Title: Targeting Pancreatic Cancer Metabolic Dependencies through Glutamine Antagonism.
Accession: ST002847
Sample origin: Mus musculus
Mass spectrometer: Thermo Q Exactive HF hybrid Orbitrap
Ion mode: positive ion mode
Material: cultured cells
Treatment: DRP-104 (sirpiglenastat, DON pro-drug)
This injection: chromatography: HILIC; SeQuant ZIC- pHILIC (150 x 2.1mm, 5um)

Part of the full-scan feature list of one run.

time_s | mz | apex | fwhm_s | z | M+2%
11 | 200.165 | 3.9e4 | 6 | - | -
11 | 181.097 | 3.8e4 | 10 | - | -
11 | 154.086 | 3.8e4 | 11 | - | -
11 | 283.174 | 3.6e4 | 9 | - | -
11 | 297.242 | 3.6e4 | 9 | - | -
13 | 391.283 | 2.3e5 | 18 | - | -
13 | 155.070 | 1.9e5 | 9 | - | -
13 | 170.096 | 1.7e5 | 17 | - | -
13 | 107.071 | 1.2e5 | 12 | - | -
13 | 303.216 | 1.2e5 | 11 | - | -
13 | 406.206 | 7.4e4 | 14 | - | -
13 | 136.022 | 5.4e4 | 11 | - | -
13 | 124.039 | 5.3e4 | 27 | - | -
13 | 184.112 | 4.9e4 | 12 | - | -
17 | 371.314 | 8.6e4 | 23 | 1 | -
17 | 102.055 | 4.6e4 | 15 | - | -
18 | 212.033 | 4.2e4 | 8 | - | -
26 | 212.150 | 4.4e4 | 12 | - | -
30 | 139.050 | 3.8e4 | 123 | - | -
33 | 212.040 | 4.0e4 | 9 | - | -
45 | 212.151 | 5.3e4 | 9 | - | -
45 | 187.123 | 4.0e4 | 47 | - | -
46 | 128.954 | 1.8e5 | 109 | - | -
50 | 212.152 | 4.2e4 | 9 | - | -
55 | 103.956 | 1.0e5 | 53 | - | -
65 | 173.165 | 4.8e4 | 135 | - | -
66 | 212.040 | 4.1e4 | 5 | - | -
74 | 121.924 | 4.0e4 | 25 | - | -
77 | 169.072 | 3.7e4 | 113 | - | -
78 | 147.984 | 6.8e4 | 146 | - | -
81 | 121.920 | 3.8e4 | 14 | - | -
84 | 166.975 | 5.3e4 | 106 | - | -
85 | 447.159 | 4.3e4 | 110 | - | -
85 | 121.918 | 4.1e4 | 17 | - | -
86 | 212.151 | 5.6e4 | 22 | - | -
89 | 252.048 | 3.8e4 | 46 | - | -
90 | 103.956 | 1.0e5 | 30 | - | -
100 | 103.956 | 9.2e4 | 8 | - | -
101 | 193.095 | 5.1e4 | 106 | - | -
101 | 335.129 | 3.6e4 | 109 | - | -
104 | 212.034 | 8.3e4 | 108 | - | -
104 | 212.040 | 5.5e4 | 12 | - | -
106 | 461.137 | 4.5e4 | 108 | - | -
107 | 145.985 | 2.0e5 | 119 | - | -
107 | 103.956 | 9.7e4 | 12 | - | -
107 | 121.916 | 3.6e4 | 8 | - | -
108 | 405.198 | 8.2e4 | 113 | - | -
108 | 237.911 | 7.0e4 | 152 | - | -
108 | 252.048 | 5.5e4 | 21 | - | -
108 | 251.054 | 4.7e4 | 106 | - | -
112 | 186.221 | 3.7e4 | 126 | - | -
120 | 103.956 | 9.6e4 | 7 | - | -
120 | 252.049 | 3.9e4 | 15 | - | -
122 | 105.954 | 5.4e4 | 125 | - | -
123 | 446.167 | 7.1e4 | 108 | - | -
124 | 98.072 | 4.6e4 | 11 | - | -
127 | 206.025 | 1.4e5 | 108 | - | -
127 | 157.170 | 3.9e4 | 66 | - | -
128 | 423.181 | 1.7e5 | 69 | - | -
130 | 212.150 | 1.1e5 | 5 | - | -
131 | 212.039 | 9.2e4 | 13 | - | -
131 | 193.133 | 8.5e4 | 139 | - | -
132 | 577.517 | 2.3e5 | 13 | 1 | -
132 | 532.438 | 5.7e4 | 119 | - | -
132 | 231.134 | 5.5e4 | 124 | - | -
132 | 816.574 | 4.5e4 | 10 | - | -
132 | 653.549 | 4.2e4 | 15 | - | -
134 | 383.217 | 2.3e5 | 142 | 1 | -
134 | 313.273 | 2.3e5 | 42 | - | -
134 | 906.604 | 2.2e5 | 15 | 1 | 26
134 | 385.273 | 2.0e5 | 10 | 1 | -
134 | 880.589 | 1.9e5 | 13 | 1 | -
134 | 311.257 | 1.8e5 | 15 | - | -
134 | 605.549 | 1.4e5 | 21 | 1 | -
134 | 887.562 | 1.4e5 | 18 | 1 | -
134 | 599.502 | 1.2e5 | 15 | 1 | -
134 | 902.573 | 1.2e5 | 19 | 1 | -
134 | 575.501 | 1.1e5 | 18 | 1 | -
134 | 78.034 | 9.5e4 | 32 | - | -
134 | 121.914 | 9.0e4 | 17 | - | -
134 | 337.273 | 8.5e4 | 15 | - | -
134 | 631.565 | 8.3e4 | 28 | - | -
134 | 817.649 | 7.9e4 | 25 | - | -
134 | 885.547 | 7.7e4 | 12 | - | -
134 | 646.612 | 6.8e4 | 29 | - | -
134 | 775.547 | 6.7e4 | 10 | 1 | -
134 | 863.562 | 6.3e4 | 19 | - | -
134 | 700.571 | 6.2e4 | 18 | - | -
134 | 387.288 | 5.9e4 | 8 | - | -
134 | 212.151 | 5.8e4 | 36 | - | -
134 | 814.558 | 5.8e4 | 13 | 1 | -
134 | 367.320 | 5.0e4 | 18 | - | -
134 | 613.554 | 3.9e4 | 8 | - | -
136 | 811.666 | 2.6e5 | 27 | 1 | -
136 | 601.517 | 1.9e5 | 13 | 1 | -
136 | 538.518 | 1.9e5 | 28 | 1 | -
136 | 121.893 | 1.7e5 | 9 | - | -
136 | 787.666 | 1.1e5 | 28 | - | -
136 | 842.661 | 9.0e4 | 29 | - | -
136 | 889.576 | 7.2e4 | 13 | - | -
136 | 826.666 | 6.5e4 | 20 | - | -
136 | 628.602 | 4.9e4 | 9 | - | -
136 | 734.496 | 4.6e4 | 7 | - | -
136 | 589.554 | 4.1e4 | 7 | - | -
136 | 243.149 | 4.0e4 | 12 | - | -
137 | 798.634 | 2.8e5 | 28 | 1 | -
137 | 800.650 | 2.4e5 | 28 | - | -
137 | 625.518 | 2.4e5 | 18 | 1 | -
137 | 836.614 | 2.3e5 | 33 | - | -
137 | 121.938 | 2.1e5 | 17 | - | -
137 | 785.650 | 1.4e5 | 28 | - | -
137 | 78.026 | 1.3e5 | 13 | - | -
137 | 504.322 | 1.2e5 | 18 | - | -
137 | 536.502 | 1.1e5 | 22 | - | -
137 | 840.645 | 1.0e5 | 28 | - | -
137 | 71.086 | 9.1e4 | 17 | - | -
137 | 838.558 | 7.5e4 | 10 | 1 | -
137 | 518.492 | 6.7e4 | 20 | - | -
137 | 611.539 | 6.0e4 | 18 | - | -
137 | 632.568 | 5.6e4 | 13 | - | -
137 | 78.012 | 5.5e4 | 20 | - | -
137 | 749.530 | 5.3e4 | 18 | - | -
137 | 840.572 | 4.2e4 | 13 | - | -
137 | 487.490 | 4.1e4 | 18 | - | -
139 | 792.588 | 2.8e5 | 35 | 1 | -
139 | 834.598 | 1.8e5 | 35 | - | -
139 | 800.614 | 1.8e5 | 25 | 1 | 29
139 | 794.626 | 1.7e5 | 23 | - | -
139 | 820.640 | 1.6e5 | 37 | 1 | 88
139 | 838.630 | 1.4e5 | 33 | 1 | -
139 | 730.572 | 1.3e5 | 33 | 1 | -
139 | 487.667 | 1.3e5 | 52 | - | -
139 | 689.557 | 1.1e5 | 17 | - | -
139 | 824.650 | 8.9e4 | 31 | 1 | -
139 | 505.326 | 7.2e4 | 9 | - | -
139 | 78.028 | 6.9e4 | 9 | - | -
139 | 419.315 | 6.8e4 | 35 | - | -
139 | 748.578 | 6.7e4 | 35 | - | -
139 | 654.330 | 6.7e4 | 13 | - | -
139 | 803.671 | 6.6e4 | 31 | - | -
139 | 78.049 | 5.8e4 | 11 | - | -
139 | 121.887 | 5.8e4 | 20 | - | -
139 | 121.872 | 5.7e4 | 18 | - | -
139 | 611.560 | 5.7e4 | 39 | - | -
139 | 776.578 | 4.9e4 | 21 | - | -
139 | 515.366 | 4.6e4 | 9 | - | -
139 | 78.043 | 4.4e4 | 16 | - | -
141 | 121.893 | 2.4e5 | 17 | - | -
141 | 389.268 | 1.9e5 | 17 | - | -
141 | 113.133 | 1.7e5 | 15 | - | -
141 | 745.556 | 1.3e5 | 42 | - | -
141 | 407.278 | 1.2e5 | 16 | - | -
141 | 833.586 | 1.1e5 | 25 | - | -
141 | 371.100 | 1.1e5 | 15 | - | -
141 | 261.148 | 1.1e5 | 17 | - | -
141 | 371.315 | 1.1e5 | 39 | - | -
141 | 759.608 | 1.1e5 | 31 | - | -
141 | 819.607 | 1.0e5 | 31 | - | -
141 | 344.075 | 9.2e4 | 20 | - | -
141 | 78.002 | 7.8e4 | 21 | - | -
141 | 728.520 | 7.3e4 | 26 | - | -
141 | 78.030 | 7.0e4 | 27 | - | -
141 | 148.990 | 6.0e4 | 8 | - | -
141 | 78.041 | 5.9e4 | 25 | - | -
141 | 778.572 | 5.7e4 | 21 | - | -
141 | 405.300 | 5.4e4 | 13 | - | -
141 | 487.296 | 5.2e4 | 9 | - | -
141 | 741.559 | 5.1e4 | 7 | - | -
141 | 731.605 | 5.1e4 | 13 | - | -
141 | 688.526 | 5.1e4 | 17 | - | -
141 | 151.027 | 5.0e4 | 10 | - | -
141 | 244.190 | 5.0e4 | 24 | - | -
141 | 322.077 | 4.3e4 | 10 | - | -
141 | 251.046 | 4.2e4 | 18 | - | -
141 | 487.838 | 4.2e4 | 13 | - | -
143 | 766.572 | 2.5e5 | 31 | 1 | -
143 | 78.037 | 2.2e5 | 15 | - | -
143 | 71.086 | 2.2e5 | 11 | - | -
143 | 801.653 | 1.2e5 | 27 | - | -
143 | 463.377 | 9.3e4 | 13 | - | -
143 | 121.869 | 8.0e4 | 16 | - | -
143 | 467.118 | 7.7e4 | 17 | - | -
143 | 206.103 | 7.1e4 | 21 | - | -
143 | 355.069 | 7.0e4 | 13 | - | -
143 | 471.104 | 7.0e4 | 21 | - | -
143 | 405.263 | 6.7e4 | 22 | - | -
143 | 471.338 | 5.9e4 | 13 | - | -
143 | 778.537 | 5.7e4 | 18 | - | -
145 | 717.561 | 2.6e5 | 27 | - | -
145 | 121.915 | 2.2e5 | 20 | - | -
145 | 86.097 | 1.9e5 | 131 | - | -
145 | 78.037 | 1.9e5 | 11 | - | -
145 | 310.041 | 1.8e5 | 20 | - | -
145 | 754.536 | 1.6e5 | 33 | 1 | -
145 | 405.357 | 1.5e5 | 32 | - | -
145 | 720.551 | 1.3e5 | 20 | 1 | -
145 | 340.357 | 1.3e5 | 27 | - | -
145 | 728.557 | 1.1e5 | 57 | - | -
145 | 704.556 | 9.8e4 | 38 | 1 | -
145 | 429.371 | 9.8e4 | 18 | - | -
